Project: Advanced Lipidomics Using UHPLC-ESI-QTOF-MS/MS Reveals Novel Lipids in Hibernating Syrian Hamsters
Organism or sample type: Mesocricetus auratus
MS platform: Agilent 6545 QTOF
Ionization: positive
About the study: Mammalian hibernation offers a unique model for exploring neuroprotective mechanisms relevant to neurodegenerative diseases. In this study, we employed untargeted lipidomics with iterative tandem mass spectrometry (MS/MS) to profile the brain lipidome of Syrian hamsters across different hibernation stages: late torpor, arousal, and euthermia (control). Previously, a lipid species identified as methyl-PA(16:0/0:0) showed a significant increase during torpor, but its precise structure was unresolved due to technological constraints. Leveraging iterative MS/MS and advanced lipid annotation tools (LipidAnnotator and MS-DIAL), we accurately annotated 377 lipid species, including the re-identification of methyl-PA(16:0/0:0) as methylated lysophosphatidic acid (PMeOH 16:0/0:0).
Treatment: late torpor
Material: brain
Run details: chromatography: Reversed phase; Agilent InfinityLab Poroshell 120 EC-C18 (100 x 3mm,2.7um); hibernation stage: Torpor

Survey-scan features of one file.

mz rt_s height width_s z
912.568 479 5.1e2 11 -
605.453 480 1.5e3 28 -
636.577 480 7.3e2 36 -
110.084 480 7.0e2 22 -
1480.034 481 6.4e2 5 1
842.446 481 4.7e2 7 -
138.055 481 4.4e2 10 -
747.564 482 2.5e3 7 1
866.489 482 2.1e3 8 1
547.399 482 1.4e3 25 -
826.475 482 1.2e3 9 1
706.537 482 8.5e2 11 -
862.553 482 8.1e2 13 1
892.485 482 7.0e2 11 1
577.519 482 5.9e2 9 -
778.478 482 5.8e2 7 -
882.480 482 5.8e2 4 -
948.492 482 4.5e2 5 -
972.433 483 1.6e3 10 1
738.504 483 1.2e3 12 1
606.457 483 6.9e2 25 -
428.377 483 5.6e2 34 -
734.614 483 5.6e2 5 -
869.464 483 5.4e2 6 1
477.310 483 4.9e2 45 -
185.013 483 4.4e2 9 -
820.588 484 9.1e2 12 -
824.479 484 7.6e2 6 -
760.485 484 6.5e2 9 -
739.571 484 6.2e2 9 -
157.141 484 6.0e2 10 -
1054.437 484 5.8e2 7 -
599.500 484 4.5e2 13 -
820.623 485 7.0e2 8 -
717.590 486 3.6e3 9 1
186.994 486 5.1e2 26 -
756.634 487 1.9e3 8 1
738.623 487 6.2e2 7 -
152.144 487 5.5e2 86 -
318.279 487 5.4e2 67 -
882.514 487 4.8e2 14 -
778.611 488 1.2e3 11 1
880.552 488 8.7e2 6 -
798.644 488 8.4e2 9 1
133.086 488 6.2e2 20 -
780.632 489 7.8e2 10 -
922.567 489 4.6e2 6 -
782.650 491 1.1e3 9 1
846.643 491 6.9e2 9 1
202.180 491 6.0e2 31 -
151.122 491 6.0e2 27 -
823.511 492 2.2e3 17 1
806.649 492 9.4e2 9 1
686.555 492 6.8e2 26 -
211.143 492 5.3e2 46 -
804.630 492 4.9e2 6 1
158.999 492 4.4e2 13 -
824.660 493 9.4e2 9 1
321.227 493 4.9e2 46 -
252.159 493 4.5e2 13 -
824.590 494 1.4e3 9 1
845.492 494 8.7e2 18 1
334.223 494 4.9e2 71 -
892.505 495 1.0e3 12 1
694.619 495 9.0e2 28 1
202.217 495 8.7e2 13 -
324.228 495 5.5e2 18 -
402.233 495 4.4e2 32 -
790.573 496 1.5e3 11 1
998.449 496 1.1e3 10 1
918.498 496 6.1e2 10 -
760.628 496 5.6e2 11 -
760.486 496 5.0e2 14 -
908.494 496 4.6e2 7 -
199.029 496 4.5e2 17 -
778.536 497 9.6e2 9 1
852.489 497 8.6e2 10 -
164.923 498 8.6e2 76 -
842.638 498 5.0e2 12 1
718.528 499 6.9e2 11 -
154.141 499 6.2e2 46 -
226.988 499 5.2e2 18 -
725.518 499 4.7e2 7 -
181.170 499 4.6e2 16 -
374.329 499 4.5e2 6 -
110.084 500 5.1e2 6 -
548.503 500 4.7e2 79 -
185.013 501 5.1e2 21 -
820.586 502 1.9e3 10 1
178.124 502 1.0e3 35 -
608.571 502 6.5e2 13 -
228.984 502 5.5e2 34 -
338.255 503 6.0e2 71 -
333.299 503 5.0e2 49 -
774.644 504 1.8e3 9 1
796.625 504 1.0e3 8 1
861.545 504 7.9e2 8 1
246.927 504 5.5e2 58 -
898.566 504 5.0e2 5 -
295.011 504 5.0e2 9 -
883.528 504 4.7e2 5 -
579.535 505 1.9e3 10 1
629.550 505 8.2e2 8 -
383.329 505 4.4e2 23 -
776.569 505 4.4e2 14 -
157.140 506 6.3e2 32 -
796.585 507 1.6e3 9 1
393.296 507 6.5e2 35 -
692.559 508 5.9e2 10 -
119.049 508 4.4e2 25 -
792.552 509 8.4e2 13 1
791.543 509 7.9e2 9 -
319.283 509 5.5e2 77 -
186.912 509 4.6e2 11 -
764.521 510 1.1e3 12 1
800.660 510 8.2e2 10 1
166.086 510 6.0e2 36 -
786.500 510 5.6e2 6 -
580.577 510 5.5e2 26 -
598.628 510 4.8e2 20 -
213.159 510 4.6e2 22 -
804.621 511 8.0e2 12 1
816.590 511 6.7e2 12 -
655.564 511 5.0e2 10 -
269.035 511 4.8e2 40 -
830.645 511 4.7e2 14 -
256.299 512 4.4e2 32 -
874.494 513 2.4e3 10 1
834.481 513 1.4e3 9 1
752.660 513 9.0e2 26 -
850.559 513 6.4e2 20 -
980.438 514 1.6e3 10 1
842.637 514 1.2e3 7 1
226.134 514 8.3e2 54 -
866.637 514 8.2e2 8 1
900.489 514 7.5e2 11 1
890.480 514 7.2e2 6 -
877.468 514 6.8e2 9 1
850.449 514 5.3e2 10 -
1062.441 514 5.0e2 9 1
410.323 514 4.9e2 9 -
228.196 514 4.5e2 8 -
445.380 515 9.4e2 65 -
832.489 515 8.1e2 8 1
132.138 515 5.3e2 76 -
972.492 515 5.0e2 5 -
204.123 515 4.5e2 41 -
792.588 516 9.5e2 10 1
221.117 516 6.1e2 64 -
232.930 516 5.7e2 57 -
465.331 516 5.3e2 91 -
778.538 517 3.4e3 9 1
890.655 517 8.7e2 10 1
429.376 517 7.5e2 18 -
830.566 517 7.5e2 11 -
400.344 517 6.4e2 61 -
912.637 517 6.1e2 9 1
126.127 517 5.0e2 5 -
493.422 517 4.9e2 10 -
383.329 517 4.5e2 10 -
800.519 518 8.4e2 9 1
130.086 518 7.1e2 100 -
355.368 518 5.2e2 43 -
909.543 519 7.7e2 12 1
103.955 519 5.6e2 108 -
528.437 519 5.5e2 9 -
393.297 519 4.8e2 26 -
110.083 520 6.3e2 10 -
887.561 521 1.5e3 11 1
754.537 522 5.9e2 12 -
772.585 523 1.6e3 15 1
882.522 523 9.1e2 23 -
794.651 523 6.1e2 8 -
704.521 523 5.5e2 14 -
836.607 523 4.5e2 10 -
718.574 524 1.9e3 15 1
812.661 524 7.6e2 9 1
1006.455 526 1.0e3 11 1
904.502 526 6.0e2 26 -
780.631 526 5.2e2 7 -
631.564 526 4.9e2 10 -
796.584 527 2.9e3 10 1
758.649 527 8.5e2 10 1
178.131 527 6.0e2 8 -
903.488 527 4.5e2 15 -
444.309 527 4.4e2 28 -
832.595 528 2.0e3 10 1
782.555 528 1.6e3 10 1
860.539 528 1.4e3 40 1
900.509 528 1.3e3 11 1
582.546 528 7.0e2 10 1
860.495 528 6.2e2 11 1
883.525 528 5.9e2 21 -
190.126 528 5.6e2 55 -
186.994 528 5.1e2 20 -
848.583 529 1.9e3 10 1
811.603 529 9.8e2 12 1
864.575 529 9.3e2 11 1
674.510 529 9.2e2 11 -
564.535 529 8.4e2 11 1
810.503 530 1.1e3 9 -
178.124 530 9.6e2 37 -
525.498 530 7.3e2 48 -
851.560 530 5.2e2 12 -
180.126 530 5.1e2 10 -
279.159 530 4.7e2 63 -
788.527 531 1.9e3 7 -
120.983 531 5.2e2 11 -
824.530 531 5.1e2 12 -
742.538 532 2.3e3 11 1
764.521 532 7.0e2 11 -
523.519 532 5.2e2 19 -
165.138 532 4.9e2 6 -
361.365 532 4.4e2 11 -
563.467 533 1.2e3 17 -
638.608 533 9.3e2 20 -
466.369 533 4.6e2 20 -
794.507 534 9.7e2 9 1
367.269 534 5.9e2 34 -
381.340 534 5.5e2 36 -
154.141 534 4.9e2 11 -
144.102 534 4.8e2 19 -
772.524 535 2.2e3 9 -
586.453 535 6.9e2 57 -
131.005 535 4.6e2 12 -
622.523 536 1.8e3 22 -
166.087 536 4.5e2 8 -
810.701 537 9.1e2 25 -
730.538 538 7.4e2 14 -
206.913 538 6.2e2 80 -
489.394 538 5.2e2 22 -
160.973 538 4.7e2 11 -
792.590 539 1.7e3 12 1
670.625 539 1.5e3 23 -
576.475 539 8.3e2 12 1
172.096 539 6.1e2 20 -
202.180 539 5.9e2 56 -
345.232 539 5.4e2 85 -
603.508 539 5.2e2 22 -
119.049 539 4.4e2 28 -
1113.333 540 3.4e3 9 1
1074.306 540 2.9e3 8 1
850.493 540 1.7e3 10 1
956.438 540 1.2e3 8 1
252.159 540 6.7e2 38 -
853.471 540 6.3e2 6 -
202.962 540 6.2e2 71 -
716.551 540 5.0e2 60 -
385.178 540 5.0e2 79 -
1072.306 541 2.5e3 9 1
769.591 541 1.5e3 7 -
876.491 541 7.1e2 6 -
501.382 541 6.1e2 75 -
811.706 541 4.8e2 21 -
979.311 542 1.5e3 9 1
938.284 542 1.3e3 9 1
585.445 542 1.2e3 24 -
228.178 542 8.8e2 221 -
100.112 542 5.7e2 6 -
700.527 543 3.3e3 12 1
210.113 543 5.1e2 75 -
211.143 543 5.0e2 7 -
770.604 544 7.0e2 11 -
318.278 544 5.2e2 7 -
477.309 544 4.9e2 17 -
165.965 544 4.8e2 19 -
612.562 544 4.8e2 17 -
775.567 545 1.8e3 9 -
941.535 545 1.4e3 10 1
605.549 545 1.1e3 14 1
857.570 545 9.2e2 10 -
444.309 545 6.3e2 9 -
790.541 545 5.3e2 23 -
101.060 545 4.9e2 8 -
1049.533 545 4.5e2 7 -
861.584 546 2.0e3 10 1
639.614 546 1.9e3 22 -
917.593 546 1.0e3 8 -
811.546 546 1.0e3 11 -
933.587 546 8.8e2 9 1
160.133 546 5.3e2 25 -
457.410 546 5.1e2 41 -
228.195 546 4.9e2 32 -
860.587 546 4.7e2 6 -
943.587 546 4.7e2 4 -
776.560 547 3.4e3 12 1
795.575 547 2.0e3 10 -
768.554 547 1.8e3 10 -
997.874 547 8.6e2 10 1
252.123 547 7.5e2 30 -
873.547 547 6.1e2 6 -
842.637 548 2.6e3 9 1
815.559 548 6.8e2 28 -
847.563 548 6.0e2 7 -
858.574 548 5.3e2 11 -
484.409 548 5.0e2 8 -
849.045 549 1.1e3 10 2
581.561 549 6.9e2 22 -
806.566 549 6.4e2 12 1
1462.205 549 5.1e2 5 1
742.599 549 4.7e2 15 -
1487.144 550 1.7e3 7 1
541.307 550 1.4e3 13 -
880.523 550 7.3e2 14 1
878.535 550 7.3e2 13 -
854.533 550 7.0e2 13 -
1122.352 550 6.2e2 6 -
857.505 550 5.6e2 12 -
1481.137 550 4.5e2 7 -
944.499 551 2.3e3 15 -
796.539 551 2.0e3 11 1
920.557 551 1.5e3 15 1
851.647 551 1.2e3 10 1
808.651 551 1.2e3 11 -
923.529 551 8.1e2 17 1
184.073 551 7.2e2 35 -
945.005 551 5.0e2 9 -
946.551 551 4.8e2 8 -
871.520 551 4.6e2 4 -
814.511 552 3.4e3 11 1
600.324 552 2.2e3 11 1
850.528 552 2.0e3 9 2
936.551 552 1.3e3 13 1
745.563 552 1.2e3 9 2
809.654 552 1.0e3 10 -
1528.068 552 9.7e2 8 1
904.518 552 8.6e2 13 -
1123.338 552 8.4e2 5 2
465.389 552 5.3e2 6 -
946.509 552 5.2e2 15 -
1484.104 553 3.5e3 9 1
863.554 553 1.8e3 21 -
1506.086 553 1.2e3 9 1
892.524 553 8.9e2 13 1
778.047 553 8.2e2 9 -
861.541 553 6.4e2 14 -
149.100 553 6.2e2 10 -
622.307 553 5.8e2 8 -
1026.506 553 5.5e2 17 1
964.494 553 5.2e2 11 1
896.516 553 5.2e2 12 -
891.531 553 5.0e2 12 -
324.228 553 4.7e2 12 -
100.112 553 4.5e2 9 -
1236.791 554 6.6e2 5 -
788.498 554 6.1e2 8 -
986.494 554 5.8e2 11 1
645.495 554 4.4e2 6 -
902.509 555 2.3e3 14 1
832.583 555 2.1e3 15 1
876.509 555 2.0e3 13 1
945.503 555 1.4e3 12 -
828.667 555 1.2e3 10 1
836.497 555 7.2e2 10 -
1142.813 555 6.0e2 5 -
410.324 555 6.0e2 31 -
344.299 555 4.8e2 13 -
741.597 556 9.8e2 24 1
640.616 556 7.4e2 8 -
1500.079 556 6.8e2 6 1
525.497 556 5.1e2 6 -
958.519 556 4.6e2 15 -
689.558 556 4.6e2 8 -
770.613 557 1.8e3 11 1
982.456 557 8.5e2 13 1
1052.501 557 6.7e2 18 -
974.505 557 5.8e2 10 -
834.508 557 5.2e2 8 -
700.567 557 5.1e2 20 -
694.630 557 5.0e2 8 -
272.259 558 5.6e2 15 -
745.593 558 5.1e2 10 -
430.292 558 4.8e2 27 -
132.102 558 4.4e2 11 -
188.969 559 6.0e2 8 -
477.368 559 5.4e2 26 -
371.162 559 4.7e2 9 -
784.518 559 4.6e2 5 -
763.545 560 8.9e2 8 -
230.957 560 5.9e2 16 -
466.365 560 4.5e2 7 -
862.555 561 1.9e3 17 -
778.611 561 7.0e2 12 -
396.308 561 6.0e2 24 -
148.954 561 4.8e2 10 -
130.086 561 4.7e2 11 -
629.503 561 4.4e2 7 -
868.743 562 8.1e2 18 1
129.108 562 5.5e2 11 -
413.266 562 4.7e2 7 -
748.526 563 1.4e3 11 1
178.128 563 6.4e2 11 -
770.506 563 6.4e2 7 -
531.452 563 6.2e2 22 -
427.388 563 6.0e2 72 -
964.575 563 5.4e2 14 -
914.542 563 4.5e2 8 -
710.593 564 3.4e3 10 1
766.560 564 2.2e3 11 1
770.061 564 1.4e3 12 -
